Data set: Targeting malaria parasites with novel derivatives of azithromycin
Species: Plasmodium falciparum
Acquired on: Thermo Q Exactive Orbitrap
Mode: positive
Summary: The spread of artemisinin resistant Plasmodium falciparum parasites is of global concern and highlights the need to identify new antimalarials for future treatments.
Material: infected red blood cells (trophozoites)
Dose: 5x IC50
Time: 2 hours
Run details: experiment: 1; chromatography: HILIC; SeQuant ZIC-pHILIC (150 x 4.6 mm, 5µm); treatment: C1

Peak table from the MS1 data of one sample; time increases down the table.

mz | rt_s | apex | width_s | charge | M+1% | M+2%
789.819 | 387 | 9.1e4 | 103 | - | - | -
685.829 | 387 | 7.4e4 | 88 | - | - | -
643.838 | 387 | 6.3e4 | 98 | - | - | -
187.181 | 387 | 4.6e4 | 41 | - | - | -
979.767 | 387 | 3.6e4 | 92 | - | - | -
780.801 | 387 | 3.1e4 | 5 | - | - | -
1011.766 | 387 | 2.5e4 | 18 | - | - | -
100.075 | 387 | 2.5e4 | 10 | - | - | -
811.802 | 389 | 4.9e4 | 73 | - | - | -
676.810 | 389 | 4.4e4 | 95 | - | - | -
517.865 | 389 | 3.3e4 | 27 | - | - | -
615.403 | 390 | 2.0e5 | 25 | 1 | 39 | 13
269.161 | 390 | 9.6e4 | 30 | 1 | 14 | -
229.155 | 390 | 7.5e4 | 33 | - | - | -
637.385 | 390 | 3.3e4 | 24 | - | - | -
610.865 | 392 | 1.2e5 | 124 | - | - | -
548.866 | 393 | 1.7e5 | 123 | - | - | -
1052.759 | 393 | 8.1e4 | 104 | - | - | -
1189.722 | 393 | 2.7e4 | 55 | - | - | -
1125.749 | 393 | 2.6e4 | 17 | - | - | -
968.776 | 394 | 1.0e5 | 111 | - | - | -
424.863 | 394 | 7.8e4 | 115 | - | - | -
1021.758 | 394 | 4.1e4 | 62 | - | - | -
790.320 | 394 | 2.8e4 | 29 | - | - | -
402.882 | 395 | 1.5e5 | 125 | - | - | -
663.848 | 395 | 1.1e5 | 99 | - | - | -
579.865 | 395 | 8.5e4 | 96 | - | - | -
537.875 | 395 | 7.0e4 | 103 | - | - | -
801.813 | 395 | 3.2e4 | 74 | - | - | -
580.366 | 395 | 2.7e4 | 16 | - | - | -
601.848 | 396 | 6.4e4 | 81 | - | - | -
581.839 | 396 | 2.9e4 | 17 | - | - | -
915.794 | 397 | 6.1e4 | 94 | - | - | -
748.830 | 397 | 2.6e4 | 14 | - | - | -
694.847 | 398 | 1.1e5 | 121 | - | - | -
705.838 | 398 | 1.0e5 | 97 | - | - | -
727.820 | 398 | 5.6e4 | 93 | - | - | -
1063.750 | 398 | 3.1e4 | 23 | - | - | -
428.425 | 398 | 3.1e4 | 11 | - | - | -
592.833 | 398 | 3.0e4 | 44 | - | - | -
